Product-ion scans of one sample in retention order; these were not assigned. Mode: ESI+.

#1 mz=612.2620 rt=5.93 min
       MZ        RA
-------------------
  126.020       100
  479.259        69
  478.255        53
  180.100        44
  515.279        40
  335.232        31
  336.236        28
  514.276        27
  460.244        24
  461.248        23
  462.261        22
  497.268        21
  208.061        21
  496.266        15

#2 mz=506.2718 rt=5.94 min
       MZ        RA
-------------------
  355.258       100
  373.268        89
  119.084        14
  105.068        13
  159.115        13
  213.161        12
  145.099        11
  107.084        11
  133.099        10
   95.084        10
   81.069        10
   93.069         8
  147.115         8
  121.099         7

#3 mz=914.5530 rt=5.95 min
       MZ        RA
-------------------
  355.258       100
  373.268        92
  408.305        26
  391.279        12
  213.161        10
  145.099         9
  159.115         9
  107.084         8
  119.084         7
   81.069         7
  105.069         7
  337.248         7
   95.084         7
  356.261         7

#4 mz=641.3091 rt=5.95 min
       MZ        RA
-------------------
  301.150       100
  431.175        27
  516.227        27
  273.156        13
  180.100        12
  641.304        11
  302.154         8
  227.115         7
  429.158         7
  241.130         6
  229.130         6
  303.163         6
  413.165         5
  242.137         5

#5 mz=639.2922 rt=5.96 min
       MZ        RA
-------------------
  301.150       100
  431.175        34
  639.290        24
  413.164        22
  429.159        21
  273.156        16
  124.074        12
  229.130        11
  621.282        10
  241.130        10
  430.195         8
  506.319         8
  227.114         8
  289.150         7

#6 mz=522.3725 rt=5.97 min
       MZ        RA
-------------------
   86.095       100
  132.100        75
  486.351        28
  468.342        16
  337.248         9
   81.069         8
   95.084         8
  159.115         8
  145.099         6
   69.069         6
  107.084         6
  105.068         6
   93.069         5
  319.238         5

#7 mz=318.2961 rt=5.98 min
       MZ        RA
-------------------
  318.296       100
  256.260        43
   88.074        20
   70.064        15
  102.090        13
   57.069         8
   71.085         4
  300.284         3
   55.054         2

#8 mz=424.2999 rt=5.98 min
       MZ        RA
-------------------
  371.253       100
  353.242        53
  389.263        33
  145.099        12
  335.233        12
  159.115        11
   95.084        11
  105.069        11
  107.084        11
  424.299        10
   81.069        10
  157.099        10
   93.069         9
  197.130         9

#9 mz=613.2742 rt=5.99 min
       MZ        RA
-------------------
  462.260       100
  126.020        69
  480.271        60
  498.281        46
  337.247        39
  209.130        22
  319.237        18
  227.140        17
  516.292        15
  199.146        14
  159.115        12
  208.061        11
  119.084        11
  213.161        11

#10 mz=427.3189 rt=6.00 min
       MZ        RA
-------------------
  374.271       100
  356.261        66
  373.268        51
  355.258        35
  107.084        21
  119.084        20
  105.068        18
  147.115        17
  133.099        15
  159.115        15
   95.084        14
  145.099        14
   81.069        13
   93.069        13

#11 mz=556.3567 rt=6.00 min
       MZ        RA
-------------------
  120.079       100
  166.084        67
  520.336        17
   95.084         9
  337.248         7
   85.027         7
   81.069         6
   93.069         6
  105.068         6
  159.115         6
  107.084         5
  502.323         5
  145.099         5
  109.100         4

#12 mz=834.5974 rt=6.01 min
       MZ        RA
-------------------
  373.268       100
  355.258        39
  426.315        13
  147.115        10
  107.084        10
  159.115         8
  119.084         8
  145.099         8
  133.099         8
  391.278         8
  105.068         7
  161.130         7
  247.166         6
  213.161         6

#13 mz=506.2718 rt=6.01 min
       MZ        RA
-------------------
  355.258       100
  373.268        89
  105.069        14
  213.161        12
   95.084        12
  107.084        12
  145.099        11
  133.099        11
  119.084        11
   81.069        11
  159.115        10
   93.069         9
  147.115         8
  185.130         7

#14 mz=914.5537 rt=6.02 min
       MZ        RA
-------------------
  373.268       100
  355.258        88
  408.304        19
  107.084        10
  213.161        10
  159.115         9
  391.278         9
  145.099         9
  119.084         8
  105.068         8
  133.099         8
  147.115         8
   81.069         7
  199.145         7

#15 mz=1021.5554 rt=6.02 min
       MZ        RA
-------------------
  462.260       100
  498.281        99
  126.020        93
  337.247        62
  480.271        51
  516.291        49
  533.318        48
  319.237        33
  209.129        29
  227.140        23
  208.061        19
  159.115        18
  199.145        18
  157.099        15

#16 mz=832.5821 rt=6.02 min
       MZ        RA
-------------------
  373.268       100
  371.252        66
  424.299        43
  355.258        37
  353.242        35
  407.273        24
  389.263        22
  426.315        16
  107.084        15
  147.115        13
  119.084        12
  159.115        12
  145.099        12
  105.068        12

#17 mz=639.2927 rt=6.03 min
       MZ        RA
-------------------
  301.150       100
  429.159        54
  639.292        47
  431.175        42
  516.226        27
  273.156        19
  124.074        18
  257.125        12
  329.144        12
  328.138        11
  413.165        10
  269.124        10
  241.131        10
  229.130        10

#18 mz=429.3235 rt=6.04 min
       MZ        RA
-------------------
  375.274       100
  357.264        58
  376.277        49
  358.267        27
  119.084        17
  374.271        16
  107.084        16
  105.068        13
  356.261        13
   81.069        11
   93.069        11
  133.099        11
   95.084        11
  355.257        10

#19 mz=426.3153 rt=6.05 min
       MZ        RA
-------------------
  373.268       100
  355.258        64
  119.084        16
  107.084        15
  147.115        15
  145.099        13
  133.099        12
  161.130        11
   95.084        11
  105.068        10
  159.115        10
  213.161         9
  121.099         8
   81.069         8

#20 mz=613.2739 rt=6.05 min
       MZ        RA
-------------------
  462.260       100
  126.020        66
  480.271        55
  498.281        44
  337.247        33
  319.237        20
  516.291        20
  209.129        20
  227.140        16
  208.061        14
  199.145        13
  159.115        12
  213.161        11
  157.099        10

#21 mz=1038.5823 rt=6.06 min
       MZ        RA
-------------------
  462.260       100
  126.020        80
  498.281        56
  533.317        54
  337.247        53
  613.274        32
  516.292        28
  480.270        27
  209.129        25
  373.269        24
  227.140        23
  319.236        22
  208.061        19
  159.115        17

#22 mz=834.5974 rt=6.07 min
       MZ        RA
-------------------
  373.268       100
  355.258        76
  426.315        22
  159.115        13
  145.099        12
  107.084        11
  213.161        11
  119.084        11
  105.068        10
  133.099        10
  147.115        10
  391.278         9
   81.069         8
  199.145         8

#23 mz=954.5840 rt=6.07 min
       MZ        RA
-------------------
  413.299       100
  373.268        67
  355.258        46
  395.288        28
  448.336        25
  107.084        19
  159.115        17
  133.099        15
  119.084        14
  145.099        13
   95.084        13
  147.115        12
  105.068        12
  426.314        12

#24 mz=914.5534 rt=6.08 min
       MZ        RA
-------------------
  373.268       100
  355.258        89
  408.305        22
  159.115        10
  213.161        10
  107.084        10
  119.084        10
  391.279        10
  145.099         9
  133.099         8
   81.069         8
  426.315         8
   95.084         7
  105.068         7

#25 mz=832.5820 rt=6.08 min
       MZ        RA
-------------------
  373.268       100
  355.258        73
  371.252        57
  353.243        41
  389.263        37
  426.315        31
  424.299        30
  407.273        29
  107.084        19
  147.115        15
  145.099        15
  159.115        15
  213.161        15
   81.069        13

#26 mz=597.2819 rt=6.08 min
       MZ        RA
-------------------
  180.099       100
  464.276        14
  305.181        11
  181.103         7
  126.020         6
  138.089         6
  126.090         3
  304.169         3
   83.084         3
  120.079         3

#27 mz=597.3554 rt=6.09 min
       MZ        RA
-------------------
  180.099       100
  464.276        16
  305.181        12
  126.020         7
  138.089         6
  181.103         6
  120.079         4
   83.084         4
  126.090         3

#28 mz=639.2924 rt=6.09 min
       MZ        RA
-------------------
  301.150       100
  429.159        63
  639.292        51
  431.175        51
  516.227        28
  124.074        17
  273.155        16
  413.164        12
  257.125        11
  328.137        11
  329.145        10
  241.130        10
  227.114         9
  285.121         9

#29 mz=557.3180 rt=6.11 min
       MZ        RA
-------------------
  557.318       100
   85.027        97
   60.080        12
   93.068        11
   79.053        10
  335.216        10
   81.069         9
   95.084         9
  130.084         9
  107.084         8
  144.100         7
   84.080         7
   67.053         7
  121.099         7

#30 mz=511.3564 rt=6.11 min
       MZ        RA
-------------------
  165.089       100
   81.069        49
  109.100        46
  179.068        39
   95.084        32
   93.069        24
  107.084        24
  205.120        24
   69.069        23
  439.314        22
  203.104        19
  135.115        17
   67.053        15
  151.073        13

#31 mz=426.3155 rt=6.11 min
       MZ        RA
-------------------
  373.268       100
  355.258        89
  119.084        16
  147.115        15
  107.084        14
  159.115        14
  145.099        12
  105.068        12
  133.100        12
   95.084        10
  213.161        10
  161.130        10
   81.069         9
  247.166         7

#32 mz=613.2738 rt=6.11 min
       MZ        RA
-------------------
  462.261       100
  126.020        67
  480.271        56
  498.281        41
  337.248        33
  209.130        21
  319.238        18
  516.292        17
  227.140        16
  208.061        14
  199.145        13
  107.084        12
  157.099        11
  213.161        11

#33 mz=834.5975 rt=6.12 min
       MZ        RA
-------------------
  373.268       100
  355.258        58
  426.315        16
  147.115         9
  159.115         9
  107.084         9
  145.099         9
  391.278         8
  133.099         8
  119.084         8
  213.161         7
  161.130         7
  105.068         6
   95.084         6

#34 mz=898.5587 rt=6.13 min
       MZ        RA
-------------------
  373.268       100
  355.258        58
  357.273        38
  426.315        20
  392.310        18
  391.278        16
  147.115        13
  107.084        12
   81.069        11
  161.130        10
  133.099        10
  159.115         9
  145.099         9
  105.068         9

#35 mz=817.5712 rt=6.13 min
       MZ        RA
-------------------
  373.268       100
  355.258        58
  107.084        12
  159.115        11
  147.115        11
  119.084        10
  145.099        10
  105.068        10
  133.099         9
  213.161         8
   81.069         8
  161.130         7
   95.084         7
  247.166         6

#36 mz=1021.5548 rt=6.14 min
       MZ        RA
-------------------
  462.260       100
  498.281        99
  126.020        90
  337.247        62
  480.271        53
  533.318        45
  516.291        45
  319.237        32
  209.129        27
  227.140        23
  159.115        20
  208.061        19
  199.145        19
  145.099        14

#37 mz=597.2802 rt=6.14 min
       MZ        RA
-------------------
  180.099       100
  464.276        90
  126.020        39
  482.286        16
  181.103        13
  305.181        11
  201.161        10
  107.084         8
  208.061         8
   95.084         7
  133.099         7
   81.069         7
  339.263         7
  121.100         7

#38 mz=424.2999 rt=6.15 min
       MZ        RA
-------------------
  371.252       100
  353.242        57
  389.263        42
  335.231        13
   93.069        12
  157.099        12
  145.099        12
   95.084        11
  107.084        11
  105.068        10
   81.069        10
  119.084        10
  424.299         9
  159.115         9

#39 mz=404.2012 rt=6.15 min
       MZ        RA
-------------------
  105.068       100
  121.063        40
   93.069        18
   69.033        13
  129.053         5
  147.063         5
   83.048         5
   85.027         5
  387.174         4
  267.118         4
  111.042         4
   91.053         3

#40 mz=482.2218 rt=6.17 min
       MZ        RA
-------------------
  301.151       100
  289.151        78
   75.025        77
  152.069        57
  229.131        33
  194.079        27
  446.302        27
  149.094        21
   92.052        17
  482.220        15
  428.292        14
  189.125        11
  134.058        11
   95.084         9

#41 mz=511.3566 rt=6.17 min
       MZ        RA
-------------------
  165.089       100
   81.069        43
   95.084        35
  179.068        33
  109.100        27
  107.084        21
   69.069        21
  205.120        21
   93.069        20
  439.316        19
  203.104        19
  121.100        13
  151.073        13
  123.115        13

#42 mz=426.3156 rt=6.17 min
       MZ        RA
-------------------
  373.268       100
  355.258        70
  107.084        12
  159.115        12
  147.115        12
  133.099        11
  119.084        10
  105.069        10
  161.130        10
  145.099         9
   95.084         9
   93.069         8
  213.160         7
   81.069         7

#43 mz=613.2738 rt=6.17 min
       MZ        RA
-------------------
  462.260       100
  126.020        65
  480.271        60
  498.281        42
  337.247        35
  209.129        21
  319.237        19
  516.291        18
  227.140        18
  199.145        14
  208.061        13
  159.115        12
  213.161        11
  157.099        11

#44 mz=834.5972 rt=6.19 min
       MZ        RA
-------------------
  373.268       100
  355.258        67
  426.315        16
  107.084        12
  147.115        11
  159.115        11
  119.084        10
  133.099        10
  145.099        10
  213.161         9
  391.279         9
  105.068         8
  161.130         8
  247.166         8

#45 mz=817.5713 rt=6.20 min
       MZ        RA
-------------------
  373.268       100
  355.258        55
  107.084        14
  147.115        12
  159.115        12
  105.068        12
  119.084        12
  133.099        11
  145.099        11
   95.084         9
  161.130         9
  213.161         8
   81.069         8
   93.069         7

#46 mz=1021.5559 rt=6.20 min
       MZ        RA
-------------------
  126.020       100
  462.261        91
  498.281        91
  337.248        58
  480.271        50
  533.318        45
  516.292        45
  209.130        31
  319.238        28
  227.140        20
  199.145        19
  159.115        18
  213.161        18
  208.061        16

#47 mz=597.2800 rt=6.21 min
       MZ        RA
-------------------
  464.276       100
  180.099        58
  126.020        48
  482.285        17
  201.161        14
  107.084        11
   95.084        10
   81.069        10
  119.084         9
  181.103         9
  339.262         9
  215.176         8
  147.115         8
  121.100         8

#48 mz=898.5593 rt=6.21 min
       MZ        RA
-------------------
  373.268       100
  357.273        91
  355.258        56
  392.310        20
  426.315        20
  147.115        18
  161.130        17
  391.278        17
   81.069        15
  135.115        14
  107.084        14
  159.115        14
  119.084        14
  133.099        13

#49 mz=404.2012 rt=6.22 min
       MZ        RA
-------------------
  105.068       100
  121.063        41
   93.069        19
   69.033        15
  147.063         5
  129.053         5
  267.119         4
   83.048         4
   85.027         4
  111.042         3
   57.033         3

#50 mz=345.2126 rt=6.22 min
       MZ        RA
-------------------
  345.212       100
  285.192        74
  146.058        29
  284.197        24
  147.053        21
  184.073        15
  219.073        11
  206.066         9
  161.069         9
  199.084         8
  185.068         7
  172.037         6
  162.053         6
  118.063         5

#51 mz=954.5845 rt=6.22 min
       MZ        RA
-------------------
  413.299       100
  466.346        84
  395.289        41
  159.115        14
  448.336        12
   75.025        11
  145.099        11
  109.100         8
  107.084         8
  482.319         7
   97.100         7
   95.084         7
  269.187         7
  119.084         6

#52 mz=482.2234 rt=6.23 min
       MZ        RA
-------------------
   75.025       100
  428.292        77
  446.302        23
   92.052        20
  337.247        19
  209.130        11
  319.237         9
  301.150         9
  213.161         8
  289.150         8
  107.084         8
  145.099         7
  174.092         7
  119.084         7

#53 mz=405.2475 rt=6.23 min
       MZ        RA
-------------------
  405.248       100
  349.186        87
  105.068        52
  106.072        22
  121.063        21
  188.091        19
  332.160        19
  319.140        19
  347.170        13
   93.069        12
  165.089         9
   69.033         9
  178.120         8
  174.089         8

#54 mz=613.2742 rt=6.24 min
       MZ        RA
-------------------
  462.260       100
  126.020        66
  480.271        60
  498.281        41
  337.247        34
  319.237        22
  209.130        20
  516.291        19
  227.140        16
  199.145        13
  159.115        12
  208.061        12
  213.161        12
  157.099        11

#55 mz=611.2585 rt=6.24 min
       MZ        RA
-------------------
  478.255       100
  126.020        81
  514.276        54
  335.232        52
  460.244        41
  496.266        30
  208.061        21
  317.221        17
  531.302        16
  209.129        15
  235.145        14
  353.242        13
  157.099        13
  227.140        12

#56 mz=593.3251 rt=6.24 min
       MZ        RA
-------------------
  180.099       100
  303.166        53
  124.074        21
  468.242         9
  344.167         8
  343.160         6
  138.089         6
  164.068         6
  593.323         5
  136.074         4
  285.156         3
  120.079         3

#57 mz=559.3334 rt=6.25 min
       MZ        RA
-------------------
  559.333       100
   85.027        80
   81.069        17
   95.084        13
   60.080        11
   67.053        10
  337.232         9
  130.048         9
  109.100         8
   69.069         7
  144.100         6
   84.043         6
   55.054         5
   83.084         4

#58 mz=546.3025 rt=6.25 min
       MZ        RA
-------------------
  413.299       100
  466.346        56
  395.288        37
  159.115        12
  145.099         9
   95.084         8
  119.084         7
  269.186         7
   97.100         7
  448.336         6
   81.069         6
  107.084         6
  133.099         6
  157.099         6

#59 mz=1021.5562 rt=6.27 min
       MZ        RA
-------------------
  462.261       100
  126.020        94
  498.282        85
  337.247        60
  480.271        45
  516.292        44
  533.318        40
  319.238        32
  209.130        29
  227.140        29
  208.061        21
  199.145        18
  157.099        14
  213.161        14

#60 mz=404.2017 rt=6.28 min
       MZ        RA
-------------------
  105.068       100
  121.063        38
   93.069        17
   69.033        12
  147.063         5
   83.048         5
  387.175         4
  267.119         4
  129.053         4
   91.053         3
  111.043         3

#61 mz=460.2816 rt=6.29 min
       MZ        RA
-------------------
   75.025       100
  209.130        73
  442.270        42
  351.227        16
  333.216        16
   92.052        16
  149.094        15
   81.069         7
   93.069         6
  173.093         6
   95.084         6
  119.084         5
  394.265         5
  131.084         5

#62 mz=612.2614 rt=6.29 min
       MZ        RA
-------------------
  126.020       100
  479.258        55
  478.255        53
  515.279        37
  514.276        31
  336.235        28
  335.231        24
  461.246        23
  462.261        21
  208.061        19
  460.245        18
  209.130        18
  497.269        18
  157.099        17

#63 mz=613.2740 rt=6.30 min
       MZ        RA
-------------------
  462.261       100
  126.020        65
  480.271        62
  498.282        43
  337.248        33
  209.130        22
  319.237        22
  516.292        20
  227.140        16
  208.061        13
  199.145        13
  213.161        12
  159.115        11
  145.099        11

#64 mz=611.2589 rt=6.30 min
       MZ        RA
-------------------
  478.255       100
  126.020        74
  514.276        57
  335.232        50
  460.245        36
  496.267        28
  208.061        19
  531.303        17
  317.222        16
  235.145        15
  227.140        15
  157.099        13
  353.243        11
  209.130        11

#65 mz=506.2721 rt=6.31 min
       MZ        RA
-------------------
  355.258       100
  373.268        90
  107.084        17
  119.084        17
  159.115        17
   95.084        15
   81.069        14
   93.069        13
  105.068        13
  147.115        12
  145.100        11
  133.100        11
  109.100        10
   67.053         9

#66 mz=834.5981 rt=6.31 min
       MZ        RA
-------------------
  373.268       100
  355.258        56
  426.315        18
  391.279        10
  107.084        10
  159.115        10
  147.115         9
  119.084         9
  133.099         8
  145.099         8
  213.161         8
  337.248         7
  105.068         7
  161.130         7

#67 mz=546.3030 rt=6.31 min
       MZ        RA
-------------------
  413.299       100
  466.346        41
  395.289        36
  159.115        13
   95.084        10
  145.099         9
  107.084         9
   81.069         8
  119.084         7
   97.100         7
  157.099         7
  109.100         7
  133.099         6
  105.069         6

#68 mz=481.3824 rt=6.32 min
       MZ        RA
-------------------
  149.094       100
  189.125        62
   75.025        27
  427.351        21
   81.069        17
  428.292        14
  175.109        13
  203.140        11
  409.341        10
   95.084        10
   93.068         9
  301.150         9
  121.099         9
  109.099         8

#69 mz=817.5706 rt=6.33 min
       MZ        RA
-------------------
  373.268       100
  355.258        54
  107.084        15
  159.115        13
  119.084        13
  147.115        13
  105.068        12
  145.099        12
  133.099        11
   95.084         9
  161.130         9
   81.069         9
  213.161         8
  121.100         7

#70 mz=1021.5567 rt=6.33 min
       MZ        RA
-------------------
  498.281       100
  126.020        98
  462.260        93
  337.247        61
  480.270        52
  516.292        49
  533.317        47
  319.237        34
  209.129        30
  208.061        22
  227.141        22
  159.115        21
  199.145        21
  213.161        18

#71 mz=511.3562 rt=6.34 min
       MZ        RA
-------------------
  165.089       100
  179.068        69
   81.069        42
   95.084        32
  109.100        26
   69.069        21
   93.069        19
  205.119        17
  439.314        16
  203.104        16
  107.084        16
   67.053        13
  457.326        12
  123.115        11

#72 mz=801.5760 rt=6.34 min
       MZ        RA
-------------------
  373.268       100
  355.258        46
  357.273        15
  107.084        12
  119.084        12
  147.115        11
  133.099        11
  145.099        10
   95.084         9
  105.068         9
  159.115         8
   81.069         8
   93.069         7
  135.115         7

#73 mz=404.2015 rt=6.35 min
       MZ        RA
-------------------
  105.068       100
  121.063        40
   93.069        18
   69.033        14
  147.063         5
   85.027         4
   83.048         4
  129.053         4
   91.053         4
  267.118         4
  387.176         3
   57.033         3

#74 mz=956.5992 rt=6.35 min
       MZ        RA
-------------------
  415.314       100
  397.304        91
  450.351        54
  373.267        23
  159.115        16
   95.084        16
  213.161        15
  145.099        14
  107.084        12
  105.068        11
  355.257        11
  147.114        10
  227.176        10
  468.361        10

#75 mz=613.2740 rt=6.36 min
       MZ        RA
-------------------
  462.261       100
  126.020        65
  480.271        58
  498.281        40
  337.247        35
  209.130        21
  516.292        19
  319.238        18
  227.140        18
  208.061        14
  199.145        13
  159.115        12
  185.130        11
  213.161        11

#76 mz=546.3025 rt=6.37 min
       MZ        RA
-------------------
  413.299       100
  466.346        35
  395.288        34
  159.115        13
  145.099        12
   95.084        10
   81.069        10
  119.084         9
  107.084         9
  109.100         7
   93.069         7
  431.308         7
  147.115         7
  133.100         7

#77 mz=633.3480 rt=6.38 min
       MZ        RA
-------------------
  633.347       100
   85.027        84
   91.053        18
   60.080        16
   67.053        14
   79.053        13
  144.100        11
   84.080        10
   93.069        10
  130.084         9
  105.068         9
   81.069         9
  117.068         6
  122.025         6

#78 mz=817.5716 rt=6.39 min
       MZ        RA
-------------------
  373.268       100
  355.258        46
  107.084        12
  147.115        11
  119.084        11
  159.115        10
  133.099         9
  105.069         8
  145.099         8
   81.069         8
   95.084         7
  247.166         7
  213.161         6
   93.069         6

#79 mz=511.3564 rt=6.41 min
       MZ        RA
-------------------
  165.089       100
  179.068        68
   81.069        42
   95.084        30
  109.100        26
  205.119        20
  203.104        18
   93.069        17
   69.069        15
  439.315        14
  149.094        13
   67.054        12
  107.084        11
  151.073        10

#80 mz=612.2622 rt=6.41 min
       MZ        RA
-------------------
  126.020       100
  479.258        63
  478.256        49
  515.279        36
  335.232        29
  336.235        27
  514.276        26
  461.249        25
  208.061        20
  462.260        20
  460.245        19
  480.270        17
  227.140        16
  496.267        16

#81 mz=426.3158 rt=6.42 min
       MZ        RA
-------------------
  373.268       100
  355.258        76
  107.084        15
  105.068        14
  119.084        14
  147.115        13
  159.115        12
  133.099        12
  161.130        11
  145.099        10
  213.161        10
   95.084         8
   81.069         8
   93.069         8

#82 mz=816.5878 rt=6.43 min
       MZ        RA
-------------------
  373.268       100
  391.278        66
  355.258        61
  309.253        33
  145.099        26
  426.315        17
  147.115        13
  107.084        12
  337.247        11
  119.084        10
  213.161        10
  159.115        10
  133.099         9
  105.068         9

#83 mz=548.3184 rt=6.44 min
       MZ        RA
-------------------
  415.314       100
  397.304        54
  159.115        14
  107.084        14
  147.115        14
   95.084        14
  105.069        13
  145.099        13
  119.084        13
  133.099        12
   81.069        12
  109.100         9
  213.160         9
   93.069         7

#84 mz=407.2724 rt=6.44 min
       MZ        RA
-------------------
  371.252       100
  372.256        71
  353.242        62
  147.115        56
  389.263        39
  145.099        39
  325.247        33
  326.251        33
  107.084        28
  213.161        28
  199.145        24
  390.266        21
  105.069        21
  157.099        20

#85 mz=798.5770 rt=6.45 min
       MZ        RA
-------------------
  391.278       100
  309.253        52
  373.268        38
  355.258        32
  145.099        31
  337.247        11
  149.131        10
  199.145         8
  107.084         8
  215.177         7
  147.115         7
  201.161         7
  213.161         6
   81.069         6

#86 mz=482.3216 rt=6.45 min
       MZ        RA
-------------------
   75.025       100
  428.292        48
   92.052        20
  446.303        20
  149.094        19
  337.247        13
  189.125        12
   81.069        10
  107.084         9
   95.084         8
  105.069         8
  429.294         8
  159.115         8
  119.084         8

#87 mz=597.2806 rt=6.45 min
       MZ        RA
-------------------
  464.276       100
  126.020        42
  180.099        20
  482.286        19
  201.161        12
   95.084         8
   81.069         8
  208.061         8
  215.177         7
  107.084         7
  147.115         7
  133.099         7
  339.263         7
  119.084         7

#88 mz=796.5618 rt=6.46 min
       MZ        RA
-------------------
  389.263       100
  371.253        86
  325.248        79
  391.278        56
  147.115        54
  145.099        47
  309.253        41
  406.289        33
  373.268        24
  355.257        24
  353.242        22
  199.145        15
  213.161        14
  107.084        13

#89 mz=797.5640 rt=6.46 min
       MZ        RA
-------------------
  389.263       100
  391.278        85
  371.252        81
  147.115        59
  325.248        56
  145.099        52
  390.266        50
  309.253        41
  372.255        38
  373.267        37
  406.289        35
  326.251        30
  355.258        28
  392.282        28

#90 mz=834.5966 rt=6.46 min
       MZ        RA
-------------------
  373.268       100
  355.258        55
  426.314        14
  147.115        10
  107.084        10
  145.099         9
  391.278         9
  159.115         9
  119.084         9
  105.068         8
  133.100         8
  213.161         8
  161.130         7
  337.249         6

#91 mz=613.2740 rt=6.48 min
       MZ        RA
-------------------
  462.260       100
  126.020        61
  480.270        56
  498.281        43
  337.247        33
  319.237        20
  209.130        19
  516.291        18
  208.061        14
  227.140        13
  199.145        13
  159.115        12
  213.160        10
  157.099        10

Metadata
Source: Mus musculus
MS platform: Q Exactive
Study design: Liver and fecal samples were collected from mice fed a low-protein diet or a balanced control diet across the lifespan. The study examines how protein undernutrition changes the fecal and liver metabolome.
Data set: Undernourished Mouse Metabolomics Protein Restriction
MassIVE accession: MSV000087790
